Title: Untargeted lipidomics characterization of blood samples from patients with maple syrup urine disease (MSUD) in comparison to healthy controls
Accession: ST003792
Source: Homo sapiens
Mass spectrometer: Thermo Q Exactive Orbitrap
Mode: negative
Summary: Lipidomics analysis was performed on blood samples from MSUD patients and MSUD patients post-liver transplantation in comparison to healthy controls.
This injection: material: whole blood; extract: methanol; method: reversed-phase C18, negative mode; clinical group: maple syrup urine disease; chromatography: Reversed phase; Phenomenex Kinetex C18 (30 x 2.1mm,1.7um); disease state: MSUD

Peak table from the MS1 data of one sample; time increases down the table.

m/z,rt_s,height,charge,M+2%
904.871,217,1.8e5,1,-
740.676,217,1.6e5,-,-
1008.801,217,1.4e5,-,-
932.901,217,1.3e5,-,-
915.758,217,9.9e4,-,-
778.693,217,9.3e4,-,-
762.623,217,8.9e4,-,-
479.483,217,7.9e4,-,-
766.693,217,6.3e4,-,-
723.519,217,4.6e4,-,-
960.806,218,2.0e5,1,-
929.744,218,1.7e5,-,-
988.836,218,1.3e5,1,-
975.783,218,6.5e4,-,-
205.159,218,5.7e4,-,-
838.561,218,5.0e4,-,-
702.544,218,3.9e4,-,-
953.746,218,3.6e4,-,-
662.645,219,1.8e5,-,-
718.672,219,1.4e5,-,-
755.696,219,9.0e4,-,-
919.718,219,4.0e4,-,-
680.657,220,2.1e5,1,-
706.672,220,1.6e5,-,-
726.644,220,1.5e5,1,-
1010.815,220,1.1e5,1,-
905.753,220,1.1e5,-,-
908.683,220,6.4e4,-,-
935.706,220,5.2e4,-,-
943.756,220,5.0e4,-,-
874.667,220,1.1e5,-,-
907.715,220,9.6e4,1,-
984.763,220,5.1e4,1,-
885.551,220,3.2e4,-,-
1044.837,221,1.2e5,1,-
957.776,221,1.2e5,-,-
847.645,221,1.2e5,-,-
673.563,221,4.3e4,-,-
670.629,221,1.4e5,1,-
698.651,221,6.2e4,-,-
762.699,221,5.1e4,-,-
801.808,221,3.4e4,-,-
933.776,222,1.8e5,1,19
507.515,222,5.6e4,-,-
909.731,222,3.8e4,-,-
750.699,222,5.6e4,-,-
716.650,222,3.2e4,-,-
959.793,223,9.7e4,-,-
677.551,223,1.4e5,1,-
704.598,223,6.5e4,-,-
875.672,223,4.7e4,-,-
687.579,223,4.4e4,1,-
782.726,223,4.1e4,-,-
674.220,223,2.9e4,-,-
551.033,223,2.9e4,-,-
423.421,223,2.7e4,-,-
325.204,223,1.9e4,-,-
704.569,224,8.1e4,1,-
960.758,224,8.1e4,1,-
986.778,224,4.5e4,-,-
752.714,224,3.9e4,-,-
680.552,224,3.3e4,-,-
586.532,224,2.7e4,-,-
843.854,224,2.3e4,-,-
764.715,224,7.4e4,-,-
445.369,224,5.1e4,-,-
700.481,224,2.6e4,-,-
729.627,225,2.6e4,-,-
766.730,225,5.1e4,-,-
834.757,225,4.1e4,-,-
613.561,225,3.8e4,-,-
821.634,225,3.3e4,-,-
1150.879,225,2.6e4,-,-
810.757,225,2.5e4,-,-
817.642,225,2.5e4,-,-
761.558,226,9.5e4,1,33
650.140,226,4.4e4,-,-
1270.987,226,2.7e4,-,-
862.787,227,7.4e4,-,-
153.868,227,3.3e4,-,-
861.674,227,8.4e4,-,-
862.681,227,7.7e4,-,-
396.146,227,7.3e4,-,-
911.691,227,5.4e4,1,-
421.203,227,4.7e4,-,-
424.178,227,4.3e4,-,-
159.978,227,3.6e4,-,-
135.894,227,3.5e4,-,-
1178.909,227,3.5e4,-,-
549.424,227,2.8e4,-,-
379.156,227,2.8e4,-,-
411.094,227,2.5e4,-,-
403.264,228,1.0e5,-,-
136.890,228,8.7e4,-,-
410.162,228,6.5e4,-,-
383.144,228,6.2e4,-,-
450.297,228,2.9e4,-,-
691.565,228,2.9e4,-,-
371.124,228,2.2e4,-,-
887.690,228,2.1e5,1,-
